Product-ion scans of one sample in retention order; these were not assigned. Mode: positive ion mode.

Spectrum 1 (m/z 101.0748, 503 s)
83.0885 ... 11; 101.0733 ... 100

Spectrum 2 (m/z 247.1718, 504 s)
83.0619 ... 6; 116.9617 ... 5; 123.9243 ... 7; 124.0897 ... 100; 125.0925 ... 8; 148.0835 ... 4; 165.1204 ... 10; 167.0457 ... 6; 189.1105 ... 4; 190.1296 ... 4; 191.0746 ... 3; 206.1439 ... 12; 222.9887 ... 6

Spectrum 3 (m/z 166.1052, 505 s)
81.0435 ... 3; 84.0428 ... 4; 86.9489 ... 4; 107.0648 ... 3; 123.0997 ... 3; 124.0907 ... 90; 125.0744 ... 10; 125.0914 ... 7; 142.9714 ... 4; 145.0201 ... 3; 148.0758 ... 3; 149.0918 ... 3; 151.0172 ... 5; 166.1030 ... 100

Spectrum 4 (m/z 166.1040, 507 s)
81.0408 ... 5; 83.0627 ... 3; 84.0477 ... 11; 107.0652 ... 3; 108.0908 ... 4; 123.1007 ... 7; 124.0903 ... 89; 125.0779 ... 7; 138.0876 ... 4; 138.1025 ... 4; 148.0948 ... 3; 149.0851 ... 3; 166.1030 ... 100

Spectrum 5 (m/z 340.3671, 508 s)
80.9532 ... 12; 87.9807 ... 8; 109.1049 ... 7; 162.9118 ... 8; 185.0880 ... 8; 203.0704 ... 6; 228.1022 ... 7; 251.1240 ... 7; 253.0319 ... 5; 256.9221 ... 6; 264.0643 ... 8; 275.0940 ... 8; 283.1224 ... 6; 296.1623 ... 8; 300.2032 ... 7; 301.0852 ... 7; 302.8323 ... 7; 307.1595 ... 8; 335.8327 ... 5; 338.1161 ... 46; 340.3684 ... 100

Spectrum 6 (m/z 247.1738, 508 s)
124.0897 ... 100; 125.0930 ... 10; 146.0598 ... 5; 148.0942 ... 19; 150.0682 ... 6; 165.1143 ... 8; 166.1263 ... 6; 203.1314 ... 5; 205.1066 ... 4; 214.0419 ... 4

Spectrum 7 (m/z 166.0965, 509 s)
82.0657 ... 2; 84.0461 ... 3; 124.0888 ... 73; 125.0846 ... 8; 125.1049 ... 3; 148.0879 ... 5; 149.0735 ... 4; 150.0694 ... 2; 150.1127 ... 2; 166.1004 ... 100

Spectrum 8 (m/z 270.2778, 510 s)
97.0778 ... 5; 141.1219 ... 8; 161.0668 ... 5; 203.0574 ... 10; 211.0280 ... 6; 212.1272 ... 6; 213.1231 ... 12; 230.1434 ... 56; 231.1399 ... 7; 270.2804 ... 100

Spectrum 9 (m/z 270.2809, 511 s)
123.0761 ... 80; 142.0324 ... 44; 146.0679 ... 67; 211.1110 ... 40; 213.1227 ... 36; 230.1406 ... 100; 243.1164 ... 53; 254.1410 ... 47; 254.2454 ... 36

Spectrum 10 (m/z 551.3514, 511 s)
99.0796 ... 52; 139.9355 ... 56; 142.0742 ... 60; 186.1233 ... 100; 214.1349 ... 56; 215.1503 ... 60; 222.0649 ... 46; 228.9588 ... 52; 258.9892 ... 48; 261.0978 ... 52; 286.8234 ... 62; 296.2768 ... 56; 297.2617 ... 46; 298.2769 ... 44; 299.3471 ... 48; 311.1308 ... 56; 320.8673 ... 48; 345.7714 ... 56; 380.2704 ... 82; 405.2306 ... 46; 422.4545 ... 52; 488.3223 ... 44; 518.4123 ... 52; 549.2527 ... 46

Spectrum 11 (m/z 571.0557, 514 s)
147.0187 ... 63; 168.0390 ... 27; 175.1313 ... 20; 181.0865 ... 18; 186.1212 ... 37; 204.1183 ... 26; 229.7489 ... 24; 246.0408 ... 21; 256.3221 ... 26; 263.9557 ... 18; 284.8167 ... 67; 285.8127 ... 21; 300.2463 ... 26; 301.1456 ... 33; 301.2904 ... 31; 305.8803 ... 23; 305.9441 ... 18; 331.2056 ... 20; 365.8937 ... 24; 382.8125 ... 21; 485.0804 ... 20; 508.6991 ... 19; 530.9550 ... 19; 541.5674 ... 20; 546.8283 ... 38; 568.4085 ... 19; 569.3179 ... 28; 571.0559 ... 100

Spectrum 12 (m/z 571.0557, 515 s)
90.9750 ... 9; 101.0709 ... 18; 104.9989 ... 9; 117.0922 ... 19; 148.0147 ... 12; 175.0394 ... 11; 184.8887 ... 19; 186.1230 ... 25; 216.1487 ... 12; 229.1446 ... 12; 233.1718 ... 12; 244.1733 ... 29; 273.1626 ... 10; 286.8542 ... 13; 289.1357 ... 10; 301.2998 ... 10; 311.2957 ... 9; 317.2092 ... 11; 324.1497 ... 9; 400.7277 ... 9; 503.3409 ... 9; 545.3578 ... 10; 551.3738 ... 9; 568.4045 ... 11; 568.5612 ... 16; 568.9410 ... 12; 569.4361 ... 18; 571.0511 ... 100

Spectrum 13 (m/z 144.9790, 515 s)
85.0384 ... 13; 85.0641 ... 3; 103.9600 ... 3; 104.0468 ... 4; 121.9069 ... 3; 121.9441 ... 3; 121.9667 ... 100; 122.9603 ... 2; 123.9578 ... 4; 131.9596 ... 8; 144.9826 ... 22

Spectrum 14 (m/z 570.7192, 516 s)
80.9462 ... 10; 81.0277 ... 7; 117.0899 ... 18; 162.9089 ... 5; 171.0084 ... 4; 175.1320 ... 9; 180.0061 ... 4; 186.1267 ... 9; 191.0265 ... 5; 215.1439 ... 10; 233.1784 ... 8; 238.9583 ... 5; 239.0566 ... 5; 244.1491 ... 6; 244.1674 ... 5; 256.1091 ... 6; 258.1571 ... 5; 273.1829 ... 5; 317.9815 ... 6; 429.2789 ... 6; 502.6091 ... 6; 515.8129 ... 5; 539.2365 ... 7; 561.3710 ... 6; 563.7211 ... 5; 568.5939 ... 8; 568.9897 ... 8; 570.7232 ... 100

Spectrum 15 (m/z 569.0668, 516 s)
81.0325 ... 100; 88.0473 ... 48; 97.0700 ... 53; 133.9702 ... 36; 184.8878 ... 51; 213.9804 ... 30; 214.9955 ... 34; 215.1282 ... 49; 215.1479 ... 75; 226.9095 ... 45; 233.1784 ... 42; 235.9525 ... 34; 273.1884 ... 60; 282.2786 ... 38; 287.0732 ... 44; 310.3022 ... 77; 311.3166 ... 36; 328.2888 ... 40; 341.1169 ... 31; 352.8957 ... 39; 362.9127 ... 45; 376.3243 ... 55; 380.4603 ... 61; 409.2806 ... 35; 437.2001 ... 32; 526.7866 ... 43; 554.3516 ... 45; 567.3730 ... 32

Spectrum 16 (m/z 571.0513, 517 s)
81.0310 ... 5; 87.0430 ... 3; 117.0922 ... 11; 157.1092 ... 3; 175.1343 ... 11; 242.8486 ... 4; 244.1688 ... 4; 247.8315 ... 4; 247.9018 ... 3; 248.1827 ... 3; 256.0775 ... 3; 273.1912 ... 4; 282.2725 ... 4; 285.3097 ... 4; 351.7177 ... 3; 352.7972 ... 3; 353.7858 ... 3; 371.2253 ... 3; 409.2681 ... 3; 421.7366 ... 4; 505.3374 ... 3; 507.0374 ... 3; 562.6029 ... 4; 568.5681 ... 5; 569.4301 ... 7; 571.0551 ... 100

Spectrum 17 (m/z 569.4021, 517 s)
81.0284 ... 82; 101.0949 ... 22; 117.0904 ... 100; 157.1275 ... 28; 158.9672 ... 31; 175.1400 ... 21; 186.1285 ... 37; 193.1417 ... 22; 217.1268 ... 21; 217.9616 ... 30; 225.7484 ... 23; 233.1779 ... 32; 243.0009 ... 23; 284.8114 ... 44; 296.3616 ... 31; 303.2126 ... 21; 306.2132 ... 23; 321.9166 ... 26; 344.7938 ... 21; 387.2478 ... 27; 565.3787 ... 23; 569.3981 ... 25

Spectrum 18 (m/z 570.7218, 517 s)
81.0308 ... 5; 117.0916 ... 6; 139.0711 ... 3; 175.1351 ... 6; 184.8911 ... 4; 186.1238 ... 10; 215.1458 ... 4; 233.1768 ... 5; 234.0209 ... 4; 238.2134 ... 3; 247.8320 ... 10; 282.2842 ... 3; 331.2326 ... 5; 348.8022 ... 3; 352.7955 ... 3; 438.7983 ... 3; 547.3705 ... 3; 554.0806 ... 4; 563.7534 ... 3; 568.5739 ... 10; 570.7220 ... 100

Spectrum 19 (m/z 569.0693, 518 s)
81.0902 ... 27; 117.0910 ... 33; 134.0266 ... 19; 137.0662 ... 23; 138.8971 ... 19; 152.0071 ... 27; 175.1331 ... 100; 186.1278 ... 45; 233.1813 ... 35; 247.8261 ... 21; 267.1766 ... 19; 273.2126 ... 19; 315.1516 ... 25; 321.9250 ... 23; 342.7217 ... 21; 342.8375 ... 28; 438.2982 ... 21; 452.8393 ... 19; 457.2863 ... 21; 550.3376 ... 19; 554.3857 ... 21; 556.4574 ... 24; 557.3962 ... 21; 563.3881 ... 53; 566.5616 ... 36; 567.3641 ... 29

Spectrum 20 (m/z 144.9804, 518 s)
80.9401 ... 4; 85.0378 ... 12; 102.0669 ... 3; 104.0464 ... 6; 119.0697 ... 6; 121.9653 ... 100; 123.9663 ... 11; 131.9600 ... 12; 144.9839 ... 41

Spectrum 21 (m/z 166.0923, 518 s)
84.0449 ... 11; 85.0392 ... 2; 107.0603 ... 4; 110.0849 ... 4; 122.0713 ... 2; 124.0878 ... 100; 125.0821 ... 2; 126.0772 ... 3; 138.1126 ... 2; 148.0859 ... 7; 149.1091 ... 2; 150.0676 ... 3

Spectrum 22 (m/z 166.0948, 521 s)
80.9471 ... 2; 83.0608 ... 3; 84.0438 ... 5; 107.0441 ... 5; 108.0054 ... 3; 123.0836 ... 3; 123.0920 ... 3; 124.0879 ... 100; 125.0742 ... 12; 138.0690 ... 3; 148.0895 ... 10; 149.0750 ... 2

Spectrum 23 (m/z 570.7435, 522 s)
87.0484 ... 36; 96.9192 ... 42; 105.0054 ... 33; 117.0933 ... 54; 125.0660 ... 48; 158.9696 ... 58; 168.0439 ... 39; 171.1148 ... 33; 185.1155 ... 41; 195.9603 ... 35; 200.9609 ... 51; 213.9859 ... 36; 215.1465 ... 100; 236.1615 ... 52; 247.8390 ... 49; 300.2919 ... 39; 342.7722 ... 35; 351.2188 ... 51; 378.8766 ... 36; 387.2367 ... 46; 416.1046 ... 35; 445.2512 ... 42; 485.1000 ... 75; 505.3575 ... 44; 517.3481 ... 41; 525.3354 ... 39; 563.7183 ... 42; 568.5660 ... 61

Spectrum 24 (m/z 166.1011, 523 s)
78.8994 ... 2; 81.0429 ... 1; 83.0604 ... 3; 84.0437 ... 3; 107.0594 ... 3; 124.0867 ... 67; 125.0700 ... 6; 125.0896 ... 4; 133.0785 ... 2; 148.0865 ... 6; 149.0759 ... 3; 150.0670 ... 1; 166.0988 ... 100

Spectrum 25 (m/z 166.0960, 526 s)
81.0402 ... 2; 83.0612 ... 7; 108.0833 ... 2; 123.0817 ... 2; 124.0500 ... 2; 124.0871 ... 66; 125.0716 ... 6; 125.0883 ... 4; 125.1109 ... 3; 126.0641 ... 1; 141.9722 ... 2; 148.0883 ... 4; 149.0903 ... 2; 151.0117 ... 3; 151.0659 ... 3; 166.0997 ... 100

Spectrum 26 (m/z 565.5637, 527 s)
117.0908 ... 10; 133.0879 ... 10; 158.9663 ... 10; 183.9855 ... 12; 184.8908 ... 26; 226.9470 ... 17; 239.2384 ... 11; 243.8437 ... 11; 254.1333 ... 10; 264.2671 ... 11; 266.2792 ... 11; 281.2984 ... 16; 282.2788 ... 100; 283.2885 ... 31; 295.9010 ... 13; 296.9006 ... 11; 299.2839 ... 29; 299.3236 ... 18; 300.3071 ... 13; 310.3102 ... 85; 311.3213 ... 25; 352.8558 ... 11; 362.9954 ... 12; 446.7250 ... 13; 530.8414 ... 13; 562.1995 ... 11; 562.3262 ... 17; 563.3669 ... 40

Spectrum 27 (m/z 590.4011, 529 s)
81.0313 ... 8; 117.0898 ... 2; 157.1059 ... 2; 175.1352 ... 8; 186.1231 ... 6; 187.1193 ... 3; 215.1446 ... 8; 233.1786 ... 3; 244.1657 ... 5; 247.8300 ... 7; 264.2726 ... 6; 302.2124 ... 3; 447.3040 ... 2; 576.5485 ... 3; 576.5897 ... 2; 583.0776 ... 2; 587.5494 ... 100; 588.4263 ... 3; 588.5523 ... 50; 588.8838 ... 2; 590.4019 ... 57

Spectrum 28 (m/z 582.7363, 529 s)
80.9452 ... 38; 81.0291 ... 66; 87.0443 ... 100; 116.9040 ... 24; 117.0906 ... 74; 157.1073 ... 56; 167.0701 ... 22; 184.8932 ... 49; 186.1256 ... 80; 206.1517 ... 22; 213.1651 ... 24; 215.1469 ... 71; 228.8130 ... 23; 253.1731 ... 22; 255.1553 ... 27; 276.0305 ... 27; 281.2673 ... 28; 282.9507 ... 33; 287.1767 ... 22; 349.7985 ... 25; 350.2211 ... 24; 371.2318 ... 36; 465.2391 ... 22; 497.9728 ... 22; 531.5247 ... 27; 535.5272 ... 34; 538.9786 ... 23; 565.0266 ... 23

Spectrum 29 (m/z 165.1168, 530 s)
83.0588 ... 5; 84.0555 ... 3; 107.0626 ... 10; 122.0818 ... 4; 123.0791 ... 3; 124.0872 ... 100; 125.0724 ... 4; 126.1004 ... 3; 148.0857 ... 31; 150.1025 ... 5

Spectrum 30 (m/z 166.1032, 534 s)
83.0589 ... 4; 84.0425 ... 2; 84.0789 ... 4; 96.0809 ... 2; 108.0464 ... 3; 122.0664 ... 3; 123.0923 ... 5; 124.0574 ... 7; 124.0878 ... 100; 125.0764 ... 11; 138.0933 ... 2; 148.0689 ... 3; 148.0907 ... 9

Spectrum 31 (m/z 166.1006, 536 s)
83.0571 ... 3; 107.0463 ... 3; 107.0640 ... 6; 123.0548 ... 2; 123.1170 ... 4; 124.0872 ... 99; 125.0707 ... 8; 147.0947 ... 5; 148.0862 ... 8; 149.0876 ... 4; 150.0674 ... 2; 166.0995 ... 100

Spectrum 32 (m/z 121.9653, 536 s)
81.0447 ... 9; 121.9669 ... 100

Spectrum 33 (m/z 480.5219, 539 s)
97.0653 ... 3; 117.0888 ... 3; 133.0885 ... 3; 148.9572 ... 5; 158.9597 ... 4; 177.0854 ... 3; 184.8871 ... 3; 195.0860 ... 4; 226.2131 ... 13; 227.2275 ... 4; 228.2320 ... 5; 237.1082 ... 3; 243.2426 ... 11; 251.1629 ... 7; 257.3109 ... 3; 260.9594 ... 4; 283.2782 ... 3; 296.1580 ... 3; 310.8252 ... 4; 327.0313 ... 4; 327.3479 ... 4; 357.2270 ... 3; 366.9841 ... 3; 402.8563 ... 3; 412.7241 ... 4; 425.8236 ... 3; 477.3608 ... 3; 480.5152 ... 100

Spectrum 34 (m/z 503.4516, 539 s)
91.0549 ... 11; 140.0675 ... 9; 158.9631 ... 9; 166.1055 ... 16; 184.8957 ... 18; 185.9009 ... 13; 209.0590 ... 12; 212.1029 ... 10; 235.1441 ... 16; 252.8810 ... 19; 253.1930 ... 12; 283.1544 ... 14; 298.9536 ... 9; 307.8333 ... 9; 312.0512 ... 14; 313.1784 ... 11; 344.1619 ... 11; 371.1632 ... 12; 393.8856 ... 18; 399.2468 ... 13; 400.2445 ... 9; 403.2225 ... 14; 409.2256 ... 9; 416.4372 ... 11; 457.2665 ... 10; 500.3808 ... 9; 501.3229 ... 14; 503.4588 ... 100

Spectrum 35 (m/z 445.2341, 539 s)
80.9468 ... 9; 105.0046 ... 8; 107.0623 ... 12; 134.0680 ... 7; 149.0242 ... 9; 149.0717 ... 7; 151.0340 ... 9; 174.9949 ... 7; 184.8800 ... 7; 191.0210 ... 6; 197.0849 ... 8; 210.0744 ... 6; 216.9292 ... 9; 238.2488 ... 8; 251.1257 ... 12; 253.1441 ... 11; 254.9233 ... 7; 268.0737 ... 7; 297.1312 ... 9; 302.1547 ... 8; 332.2378 ... 10; 359.1151 ... 8; 400.2437 ... 6; 442.3909 ... 11; 443.1798 ... 16; 443.2486 ... 7; 443.3298 ... 100; 445.2373 ... 77

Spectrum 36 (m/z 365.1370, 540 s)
90.9807 ... 11; 158.9431 ... 8; 158.9627 ... 32; 163.1452 ... 5; 184.8914 ... 9; 219.0053 ... 5; 226.9421 ... 7; 226.9560 ... 7; 252.8766 ... 21; 269.1039 ... 6; 277.1951 ... 12; 279.0882 ... 7; 298.9665 ... 5; 305.1096 ... 8; 305.1451 ... 9; 307.1474 ... 8; 317.2633 ... 6; 344.1674 ... 5; 363.1232 ... 5; 363.1650 ... 6; 363.2217 ... 7; 365.1368 ... 100

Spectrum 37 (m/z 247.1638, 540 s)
107.9656 ... 5; 124.0603 ... 4; 124.0867 ... 100; 125.0902 ... 14; 125.8814 ... 3; 128.0457 ... 4; 148.0929 ... 8; 149.0880 ... 3; 160.0388 ... 4; 161.1124 ... 2; 163.0978 ... 3; 165.1062 ... 6; 166.1045 ... 2; 181.9634 ... 3; 189.1169 ... 3; 189.1403 ... 3; 204.9852 ... 3; 206.1420 ... 11

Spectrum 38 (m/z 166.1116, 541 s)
83.0602 ... 9; 84.0470 ... 8; 97.0713 ... 4; 107.0605 ... 9; 108.0643 ... 4; 122.0933 ... 4; 124.0882 ... 100; 125.0799 ... 18; 126.0734 ... 4; 148.0884 ... 17; 149.0682 ... 3; 150.0689 ... 7; 151.0063 ... 3; 151.0615 ... 4

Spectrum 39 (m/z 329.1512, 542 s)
90.9762 ... 14; 91.0563 ... 7; 94.0430 ... 11; 105.0035 ... 6; 123.0409 ... 10; 125.0806 ... 8; 127.0829 ... 9; 131.0822 ... 8; 137.0542 ... 7; 138.0618 ... 8; 149.0563 ... 14; 158.9630 ... 7; 166.1104 ... 6; 181.0802 ... 8; 183.0641 ... 13; 190.9043 ... 7; 195.9656 ... 6; 207.1101 ... 9; 211.0686 ... 8; 233.0564 ... 8; 237.1150 ... 8; 245.1273 ... 7; 254.0459 ... 8; 283.1505 ... 12; 284.8122 ... 7; 311.3105 ... 7; 327.1552 ... 16; 329.1548 ... 100

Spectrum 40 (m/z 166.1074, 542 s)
82.0616 ... 3; 83.0605 ... 4; 107.0625 ... 5; 123.0915 ... 3; 124.0599 ... 3; 124.0872 ... 100; 125.0773 ... 9; 127.0280 ... 2; 148.0860 ... 13; 149.0909 ... 4; 151.0128 ... 2

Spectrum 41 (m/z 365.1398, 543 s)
90.9779 ... 18; 97.0623 ... 4; 124.0852 ... 6; 125.0216 ... 4; 139.1181 ... 6; 158.9657 ... 13; 179.0651 ... 4; 183.0586 ... 8; 191.0109 ... 4; 196.1059 ... 7; 218.0345 ... 4; 223.0927 ... 4; 226.9309 ... 8; 226.9601 ... 13; 235.1350 ... 5; 244.1094 ... 4; 252.8746 ... 5; 263.9540 ... 4; 293.1440 ... 9; 298.9788 ... 5; 306.2534 ... 7; 320.8365 ... 4; 347.1675 ... 5; 363.1148 ... 4; 363.1726 ... 11; 363.2206 ... 6; 363.2592 ... 5; 365.1378 ... 100

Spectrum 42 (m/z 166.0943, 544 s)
83.0588 ... 2; 84.0447 ... 7; 124.0874 ... 100; 125.0811 ... 15; 126.0858 ... 3; 147.0941 ... 2; 148.0882 ... 18; 149.0933 ... 5; 151.0109 ... 2

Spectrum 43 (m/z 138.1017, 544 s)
98.0777 ... 5; 121.0944 ... 7; 138.1042 ... 100

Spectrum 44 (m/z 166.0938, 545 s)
81.0402 ... 4; 84.0248 ... 3; 84.0441 ... 4; 94.9319 ... 2; 107.0617 ... 4; 124.0882 ... 100; 125.0718 ... 14; 125.0932 ... 2; 148.0453 ... 2; 148.0890 ... 12; 150.0645 ... 2

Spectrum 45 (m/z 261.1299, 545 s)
90.9755 ... 27; 99.0799 ... 8; 148.0880 ... 4; 171.0625 ... 5; 189.0954 ... 10; 190.9018 ... 5; 190.9189 ... 5; 205.1142 ... 5; 221.0796 ... 4; 243.1889 ... 5; 250.0713 ... 8; 259.2881 ... 4; 261.1294 ... 100

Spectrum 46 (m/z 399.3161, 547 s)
80.9460 ... 24; 87.9812 ... 44; 105.0006 ... 28; 122.1071 ... 28; 147.0150 ... 29; 158.9625 ... 33; 164.0908 ... 46; 169.0318 ... 34; 173.0124 ... 28; 173.0858 ... 29; 175.0377 ... 24; 180.9485 ... 27; 184.8900 ... 100; 209.0779 ... 34; 215.9990 ... 23; 226.0765 ... 34; 237.1120 ... 41; 256.1237 ... 28; 261.1449 ... 24; 284.8157 ... 39; 285.8124 ... 25; 296.3135 ... 37; 302.8226 ... 23; 345.2744 ... 30; 353.0627 ... 44; 360.1985 ... 25; 397.1792 ... 32; 397.2838 ... 44

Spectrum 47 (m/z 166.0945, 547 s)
82.0281 ... 4; 83.0387 ... 3; 83.0623 ... 3; 107.0569 ... 3; 109.0470 ... 3; 124.0876 ... 100; 125.0731 ... 12; 126.0917 ... 3; 151.0385 ... 2; 151.0991 ... 3

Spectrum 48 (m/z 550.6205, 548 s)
90.9783 ... 12; 99.1148 ... 5; 117.0965 ... 10; 138.0666 ... 6; 150.9312 ... 8; 158.9605 ... 7; 166.0650 ... 5; 197.1889 ... 7; 216.9233 ... 16; 226.9550 ... 13; 235.9302 ... 5; 240.0295 ... 7; 240.0778 ... 6; 258.2887 ... 8; 258.9661 ... 7; 277.0768 ... 5; 295.8942 ... 5; 328.2011 ... 8; 368.9366 ... 6; 382.7801 ... 7; 405.2149 ... 6; 427.0526 ... 5; 506.8314 ... 5; 524.4355 ... 7; 530.3409 ... 5; 533.2996 ... 7; 548.3507 ... 6; 550.6288 ... 100

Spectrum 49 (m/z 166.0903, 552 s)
83.0565 ... 3; 84.0289 ... 2; 84.0519 ... 3; 107.0650 ... 5; 122.0815 ... 2; 124.0865 ... 100; 125.0703 ... 7; 125.0894 ... 6; 148.0854 ... 6; 149.0724 ... 3; 157.8969 ... 3

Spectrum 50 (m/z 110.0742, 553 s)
93.0431 ... 12; 94.0609 ... 8; 98.0094 ... 14; 100.0135 ... 12; 110.0708 ... 100

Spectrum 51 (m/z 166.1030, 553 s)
80.9443 ... 3; 83.0609 ... 2; 84.0494 ... 7; 85.0390 ... 2; 107.0597 ... 4; 108.0641 ... 4; 109.0763 ... 5; 124.0870 ... 100; 125.0791 ... 9; 136.1036 ... 3; 148.0876 ... 10; 149.0718 ... 2; 149.0972 ... 2

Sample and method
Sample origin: Homo sapiens
Mass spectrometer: impact
Time: day 6
Extract: ethanol-water (9:1)
Clinical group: healthy
Method: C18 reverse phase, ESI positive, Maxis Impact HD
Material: feces
Project: Malawi Legume Study
Keywords: Stool, metabolomics
